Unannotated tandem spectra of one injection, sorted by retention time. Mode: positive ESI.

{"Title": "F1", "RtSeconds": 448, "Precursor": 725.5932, "moz": [725.593, 685.437, 686.441, 551.325, 495.260, 607.390, 723.605, 722.599, 687.449, 663.460, 608.393, 496.265, 270.232, 664.457, 552.330], "relInt": [100, 13, 5, 2, 2, 2, 2, 2, 2, 1, 1, 1, 1, 1, 1]}

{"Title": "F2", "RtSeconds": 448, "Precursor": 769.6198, "moz": [769.620, 767.630, 767.593, 766.622, 685.437, 270.233, 108.041, 603.494, 686.446, 209.054, 339.189, 193.058, 767.530, 395.195, 767.374, 766.418, 766.536, 767.432, 237.088, 271.094, 283.105, 397.178], "relInt": [100, 4, 4, 4, 3, 2, 2, 2, 2, 2, 1, 1, 1, 1, 1, 1, 1, 1, 1, 1, 1, 1]}

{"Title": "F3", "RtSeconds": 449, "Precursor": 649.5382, "moz": [649.538, 383.265, 589.515], "relInt": [100, 1, 1]}

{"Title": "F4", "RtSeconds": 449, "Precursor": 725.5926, "moz": [725.592, 685.437, 686.440, 723.610, 551.326, 495.262, 687.446, 607.390, 496.266, 552.328, 608.394, 663.451, 722.601], "relInt": [100, 62, 28, 9, 8, 8, 6, 6, 4, 4, 4, 4, 4]}

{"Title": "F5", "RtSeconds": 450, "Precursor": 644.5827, "moz": [281.229, 309.263, 282.233, 310.269, 123.003, 337.298], "relInt": [100, 33, 21, 6, 5, 5]}

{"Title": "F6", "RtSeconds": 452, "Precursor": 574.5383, "moz": [255.212, 283.246, 256.216, 284.248], "relInt": [100, 79, 16, 16]}

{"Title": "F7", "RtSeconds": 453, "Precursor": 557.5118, "moz": [255.212, 283.245, 256.216, 284.249], "relInt": [100, 70, 17, 14]}

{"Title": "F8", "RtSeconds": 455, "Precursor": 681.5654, "moz": [681.565, 270.231, 269.230], "relInt": [100, 1, 1]}

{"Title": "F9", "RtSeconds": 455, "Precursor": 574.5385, "moz": [255.212, 283.246, 256.215, 284.249], "relInt": [100, 73, 18, 14]}

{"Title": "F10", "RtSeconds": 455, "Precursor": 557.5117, "moz": [255.212, 283.246, 256.215, 284.250], "relInt": [100, 59, 20, 12]}

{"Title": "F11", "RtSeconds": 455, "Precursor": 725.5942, "moz": [725.592, 685.437, 686.440, 551.325, 722.605, 723.608, 607.388, 495.257, 663.456, 608.394, 687.447, 552.328, 269.230, 439.193], "relInt": [100, 14, 6, 4, 2, 2, 2, 2, 1, 1, 1, 1, 1, 1]}

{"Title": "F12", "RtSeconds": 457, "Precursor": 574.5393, "moz": [255.212, 283.246, 256.215, 284.250], "relInt": [100, 70, 20, 12]}

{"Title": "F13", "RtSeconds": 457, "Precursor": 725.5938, "moz": [725.593, 685.439, 686.440, 722.598, 723.613, 551.327, 495.261, 607.390, 687.444, 552.330, 663.457, 608.392, 559.470, 496.262, 664.461], "relInt": [100, 31, 14, 6, 6, 5, 5, 3, 3, 3, 2, 2, 2, 2, 2]}

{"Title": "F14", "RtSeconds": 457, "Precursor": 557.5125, "moz": [255.212, 283.245, 256.214, 284.246, 285.252], "relInt": [100, 56, 15, 9, 4]}

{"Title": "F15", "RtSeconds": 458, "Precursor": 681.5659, "moz": [681.566, 678.571, 679.583, 551.327, 607.388, 495.266, 270.231, 608.391, 296.281, 552.330, 496.262, 269.228], "relInt": [100, 3, 3, 2, 1, 1, 1, 1, 1, 1, 1, 1]}

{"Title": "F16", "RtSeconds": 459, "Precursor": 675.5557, "moz": [675.556, 269.230, 297.265, 270.231, 673.535, 283.247, 209.054, 673.490, 197.053, 123.005, 369.287, 591.498, 281.223], "relInt": [100, 21, 3, 2, 2, 1, 1, 1, 1, 1, 1, 1, 1]}

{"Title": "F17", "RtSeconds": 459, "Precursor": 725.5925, "moz": [685.439, 725.590, 686.442, 723.611, 551.323, 607.390, 495.260, 608.389, 687.444, 552.329, 722.601, 663.454], "relInt": [100, 51, 39, 13, 11, 10, 10, 7, 7, 6, 4, 4]}

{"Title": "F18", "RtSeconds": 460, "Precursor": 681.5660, "moz": [681.565, 679.583, 551.323, 495.260, 678.574, 607.386, 552.332, 663.463, 296.281, 439.188, 193.055, 123.004, 496.266, 608.392, 181.054, 678.501, 179.038, 209.056, 295.135, 177.082, 271.096, 664.456], "relInt": [100, 11, 7, 7, 6, 6, 2, 2, 2, 2, 1, 1, 1, 1, 1, 1, 1, 1, 1, 1, 1, 1]}

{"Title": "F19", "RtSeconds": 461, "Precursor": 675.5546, "moz": [675.555, 269.229, 283.245, 237.086, 673.541, 673.476, 329.143, 357.144, 89.014, 297.263, 551.334, 672.527, 271.235, 672.561, 673.339, 137.022, 284.246, 311.122, 281.228, 351.169, 233.096, 325.263], "relInt": [100, 7, 5, 2, 2, 1, 1, 1, 1, 1, 1, 1, 1, 1, 1, 1, 1, 1, 1, 1, 1, 1]}

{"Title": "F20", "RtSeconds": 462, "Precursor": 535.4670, "moz": [535.467, 363.161, 533.360, 282.258, 307.099, 193.057, 237.089, 123.003, 497.273, 251.104, 299.287, 183.038, 365.184, 385.172, 253.130, 255.208, 449.292, 254.227, 295.095, 179.042, 321.157, 123.083], "relInt": [100, 4, 4, 2, 2, 2, 2, 2, 1, 1, 1, 1, 1, 1, 1, 1, 1, 1, 1, 1, 1, 1]}

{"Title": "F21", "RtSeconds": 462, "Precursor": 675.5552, "moz": [675.555, 269.228, 297.265, 673.537, 270.236, 283.248, 551.326, 329.139, 197.051, 495.253, 255.097], "relInt": [100, 20, 3, 3, 2, 2, 2, 1, 1, 1, 1]}

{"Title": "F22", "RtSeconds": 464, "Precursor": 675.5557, "moz": [675.555, 269.228, 297.262, 270.232, 283.246, 673.539], "relInt": [100, 82, 10, 9, 6, 5]}

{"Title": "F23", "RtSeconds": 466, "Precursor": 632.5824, "moz": [269.229, 297.263, 270.232, 298.266], "relInt": [100, 22, 19, 6]}

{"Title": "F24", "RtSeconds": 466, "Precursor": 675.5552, "moz": [675.556, 269.229, 270.233, 297.264, 283.245, 298.265], "relInt": [100, 69, 10, 10, 5, 3]}

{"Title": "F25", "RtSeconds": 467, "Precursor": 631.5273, "moz": [631.527, 269.229, 297.262, 270.232], "relInt": [100, 86, 16, 15]}

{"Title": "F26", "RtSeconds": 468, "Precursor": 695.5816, "moz": [695.583, 693.569, 692.588, 693.479, 327.198, 481.352, 693.378, 267.096, 209.051, 323.130, 455.327, 297.118, 235.111, 609.346, 179.036, 393.210, 311.131, 137.063, 351.200, 293.116, 313.144, 343.159], "relInt": [100, 13, 4, 2, 1, 1, 1, 1, 1, 1, 1, 1, 1, 1, 1, 1, 1, 1, 1, 1, 1, 1]}

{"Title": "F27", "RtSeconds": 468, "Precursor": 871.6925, "moz": [871.690, 869.641, 283.244, 181.055, 309.150, 361.197, 137.025, 253.089, 284.251, 536.478, 237.089, 787.419, 179.040, 869.455, 676.463, 89.015, 357.149, 193.054, 439.184, 335.212, 281.124], "relInt": [100, 4, 4, 3, 2, 2, 2, 2, 2, 2, 2, 2, 2, 2, 2, 1, 1, 1, 1, 1, 1]}

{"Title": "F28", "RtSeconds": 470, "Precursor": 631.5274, "moz": [631.527, 269.229, 270.231, 297.263, 283.248, 298.264, 629.505, 193.059, 329.144], "relInt": [100, 28, 7, 4, 2, 2, 1, 1, 1]}

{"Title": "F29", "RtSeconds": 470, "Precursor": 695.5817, "moz": [695.583, 693.565, 692.592, 123.004, 693.378, 197.052, 693.465, 351.164, 323.131], "relInt": [100, 45, 3, 3, 3, 2, 2, 2, 2]}

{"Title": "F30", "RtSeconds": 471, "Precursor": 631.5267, "moz": [631.528, 269.229, 270.233, 297.260, 211.071, 629.464, 123.004, 118.047, 181.053, 197.053, 193.056, 239.067, 329.140, 237.095, 283.249, 235.114, 123.041, 325.258, 325.146, 309.266, 629.366, 293.112], "relInt": [100, 8, 2, 2, 2, 1, 1, 1, 1, 1, 1, 1, 1, 1, 1, 1, 1, 1, 1, 1, 1, 1]}

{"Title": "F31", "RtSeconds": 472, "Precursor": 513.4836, "moz": [255.213, 283.246, 256.216, 284.250], "relInt": [100, 47, 18, 10]}

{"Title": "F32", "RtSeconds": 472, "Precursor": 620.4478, "moz": [535.467, 536.469, 540.001, 477.984, 558.013, 475.991, 455.980, 415.962, 537.467, 617.505, 413.966, 296.280, 393.963], "relInt": [100, 45, 33, 14, 11, 7, 7, 7, 6, 6, 6, 5, 5]}

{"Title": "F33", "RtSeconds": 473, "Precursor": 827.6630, "moz": [827.663, 284.246, 283.246, 312.283, 535.477, 825.466, 165.082, 166.071, 825.629, 311.281], "relInt": [100, 3, 2, 1, 1, 1, 1, 1, 1, 1]}

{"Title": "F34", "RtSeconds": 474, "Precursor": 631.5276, "moz": [631.527, 269.229, 297.265, 283.247, 270.234, 629.512, 284.253, 329.136, 195.076, 181.056, 629.460], "relInt": [100, 22, 5, 4, 3, 2, 2, 1, 1, 1, 1]}

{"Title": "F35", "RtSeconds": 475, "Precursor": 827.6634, "moz": [827.663, 283.245, 284.251, 165.082, 311.281, 285.254, 197.053, 825.444, 824.698, 825.649, 312.288], "relInt": [100, 4, 3, 2, 1, 1, 1, 1, 1, 1, 1]}

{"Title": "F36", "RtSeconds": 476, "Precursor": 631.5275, "moz": [631.528, 269.229, 270.233, 297.263, 283.246], "relInt": [100, 84, 16, 10, 7]}

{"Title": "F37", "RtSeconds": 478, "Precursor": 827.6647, "moz": [827.664, 825.644, 166.065, 283.245, 825.462, 165.082, 825.566, 825.698, 284.248, 209.052, 327.127, 223.073, 423.186, 824.688, 357.136, 521.282, 195.073, 379.197, 824.647, 369.168, 137.023, 355.105], "relInt": [100, 6, 5, 5, 4, 4, 3, 3, 3, 3, 2, 2, 2, 2, 2, 2, 2, 2, 2, 2, 2, 2]}

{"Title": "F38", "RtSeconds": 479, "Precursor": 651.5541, "moz": [651.555, 649.541, 649.462, 123.004, 221.090, 209.047, 293.123, 593.513, 197.053, 295.138, 181.058, 223.070, 193.054, 321.146, 313.154, 323.139, 648.456, 219.113, 253.086, 341.140, 377.147, 137.021], "relInt": [100, 11, 3, 2, 1, 1, 1, 1, 1, 1, 1, 1, 1, 1, 1, 1, 1, 1, 1, 1, 1, 1]}

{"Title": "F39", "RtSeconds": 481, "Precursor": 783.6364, "moz": [783.637, 122.058, 284.247, 283.246, 781.601, 124.050, 123.063], "relInt": [100, 4, 2, 1, 1, 1, 1]}

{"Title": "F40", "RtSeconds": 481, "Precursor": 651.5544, "moz": [651.554, 649.539, 649.448, 251.111, 137.023, 193.055, 649.367, 349.188, 357.139, 367.162], "relInt": [100, 22, 1, 1, 1, 1, 1, 1, 1, 1]}

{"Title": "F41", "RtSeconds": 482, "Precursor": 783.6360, "moz": [783.636, 122.058, 284.250, 283.245], "relInt": [100, 2, 1, 1]}

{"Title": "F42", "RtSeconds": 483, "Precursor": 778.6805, "moz": [283.246, 284.249, 311.279, 255.212, 778.680], "relInt": [100, 21, 13, 8, 8]}

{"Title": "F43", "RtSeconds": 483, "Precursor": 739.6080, "moz": [739.608, 737.594, 737.402, 737.519, 608.396, 367.160, 283.242, 137.021, 195.072, 323.147, 209.052, 736.624, 80.004, 383.196, 403.185, 703.584, 179.075, 307.124, 397.202, 138.030, 285.110, 365.174], "relInt": [100, 11, 1, 1, 1, 1, 1, 1, 1, 1, 1, 1, 1, 1, 1, 1, 1, 1, 1, 1, 1, 1]}

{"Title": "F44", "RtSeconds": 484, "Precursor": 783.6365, "moz": [783.636, 122.059, 283.246, 284.250], "relInt": [100, 3, 2, 1]}

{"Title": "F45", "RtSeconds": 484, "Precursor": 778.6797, "moz": [283.246, 284.250, 311.279, 255.212, 778.682, 312.282], "relInt": [100, 23, 15, 12, 9, 5]}

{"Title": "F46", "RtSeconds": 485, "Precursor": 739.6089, "moz": [739.609, 737.596, 737.419, 737.505, 736.630, 311.130, 223.072, 284.249, 123.006, 181.055, 608.395, 309.110, 237.085, 411.192, 495.258, 539.389, 607.395, 369.218, 377.185, 251.068, 323.131, 497.339], "relInt": [100, 24, 3, 3, 2, 2, 2, 2, 2, 2, 2, 2, 2, 1, 1, 1, 1, 1, 1, 1, 1, 1]}

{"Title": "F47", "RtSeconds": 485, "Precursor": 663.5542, "moz": [663.555, 495.261, 551.327, 496.263, 607.390, 296.278, 661.540, 552.327, 439.196, 661.480, 123.004, 661.353, 660.559, 269.120, 608.394, 553.334, 211.066, 223.074, 440.194, 195.071, 329.147, 357.134], "relInt": [100, 25, 16, 11, 8, 6, 6, 6, 6, 3, 3, 3, 3, 2, 2, 2, 2, 2, 2, 2, 2, 2]}

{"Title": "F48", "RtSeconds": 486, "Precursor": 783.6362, "moz": [783.636, 122.059, 284.249, 118.084, 124.049, 781.595, 781.431, 283.243, 123.058, 780.638, 285.248], "relInt": [100, 14, 2, 1, 1, 1, 1, 1, 1, 1, 1]}

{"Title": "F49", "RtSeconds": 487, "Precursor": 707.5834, "moz": [707.583, 705.604, 705.385, 296.277, 197.054, 663.449, 607.399, 705.525, 704.592, 283.094, 195.072, 551.323, 123.006, 137.026, 377.185, 209.053, 439.204, 382.187, 365.180, 351.163, 625.390, 207.074], "relInt": [100, 29, 7, 5, 5, 4, 4, 4, 3, 3, 3, 3, 3, 3, 3, 2, 2, 2, 2, 2, 2, 2]}

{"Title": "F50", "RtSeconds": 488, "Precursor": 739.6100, "moz": [739.609, 737.599, 284.247, 736.619, 223.070, 385.173, 193.060, 283.237, 197.053, 737.521, 329.146, 181.058], "relInt": [100, 2, 1, 1, 1, 1, 1, 1, 1, 1, 1, 1]}

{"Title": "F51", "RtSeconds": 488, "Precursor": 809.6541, "moz": [809.654, 337.294, 338.302, 144.013, 807.673, 807.634, 310.267, 437.206, 543.386, 111.078, 397.175, 807.448, 423.158, 807.589, 253.122, 806.670, 309.261, 519.249, 327.131, 545.429, 275.106, 480.227], "relInt": [100, 5, 3, 3, 2, 2, 2, 2, 1, 1, 1, 1, 1, 1, 1, 1, 1, 1, 1, 1, 1, 1]}

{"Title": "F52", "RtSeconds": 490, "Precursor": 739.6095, "moz": [739.610, 284.250, 283.248], "relInt": [100, 1, 1]}

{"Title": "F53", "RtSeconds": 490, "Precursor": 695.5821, "moz": [695.582, 693.563, 327.203, 181.057, 284.255, 693.434, 211.072, 277.160, 311.130, 193.056, 197.054, 367.170, 122.058, 237.089, 395.153], "relInt": [100, 2, 1, 1, 1, 1, 1, 1, 1, 1, 1, 1, 1, 1, 1]}

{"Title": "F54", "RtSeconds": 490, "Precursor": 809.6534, "moz": [809.652, 807.674, 295.133, 337.298, 137.025, 197.054, 806.717, 195.072, 807.606, 323.126, 543.409, 345.144, 312.133, 479.329, 337.150, 409.177, 296.276, 269.132, 298.118, 181.055, 167.042, 311.269], "relInt": [100, 3, 3, 2, 2, 2, 2, 2, 2, 2, 2, 2, 1, 1, 1, 1, 1, 1, 1, 1, 1, 1]}

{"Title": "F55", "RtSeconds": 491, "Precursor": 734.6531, "moz": [283.246, 284.250, 311.280, 255.212, 734.651], "relInt": [100, 21, 7, 7, 5]}

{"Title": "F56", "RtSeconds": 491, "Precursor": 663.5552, "moz": [663.554, 495.263, 551.327, 607.393, 496.265, 552.330, 661.551, 608.391, 296.272, 439.194, 661.356, 179.038, 661.435, 269.232, 123.003, 309.161, 207.072, 137.020, 235.106, 383.135, 271.094, 193.056], "relInt": [100, 28, 16, 12, 8, 6, 5, 5, 4, 3, 3, 3, 2, 2, 2, 2, 2, 2, 2, 2, 2, 2]}

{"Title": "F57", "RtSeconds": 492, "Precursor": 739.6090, "moz": [739.609], "relInt": [100]}

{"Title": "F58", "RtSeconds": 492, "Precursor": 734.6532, "moz": [283.245, 284.249, 311.279, 255.211, 734.653], "relInt": [100, 19, 10, 9, 4]}

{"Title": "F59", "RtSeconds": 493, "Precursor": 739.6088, "moz": [739.608, 284.249], "relInt": [100, 1]}

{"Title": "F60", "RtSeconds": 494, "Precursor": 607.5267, "moz": [607.527, 605.511, 605.416, 123.004, 307.132, 307.205, 345.145, 305.151, 580.913, 138.034, 249.091, 193.055, 321.112, 579.925, 142.907, 223.070, 255.110, 130.123, 179.078, 237.097, 433.228, 333.182], "relInt": [100, 12, 4, 2, 1, 1, 1, 1, 1, 1, 1, 1, 1, 1, 1, 1, 1, 1, 1, 1, 1, 1]}

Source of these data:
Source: Pseudo-nitzschia multistriata
Acquired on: impact HD
Study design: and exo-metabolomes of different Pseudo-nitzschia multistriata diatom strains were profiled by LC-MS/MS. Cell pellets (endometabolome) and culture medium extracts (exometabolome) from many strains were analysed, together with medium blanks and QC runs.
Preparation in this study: Cells dried and extracted with methanol; supernatants extracted by C18 solid phase extraction and eluted with methanol. UPLC Kinetex C18 column, Bruker Maxis Impact Q-TOF, ESI positive mode.
Run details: extract: methanol; C18 solid phase extraction; material: culture supernatant (exometabolome)
Dataset: Pseudo-nitzschia multistriata
Tags: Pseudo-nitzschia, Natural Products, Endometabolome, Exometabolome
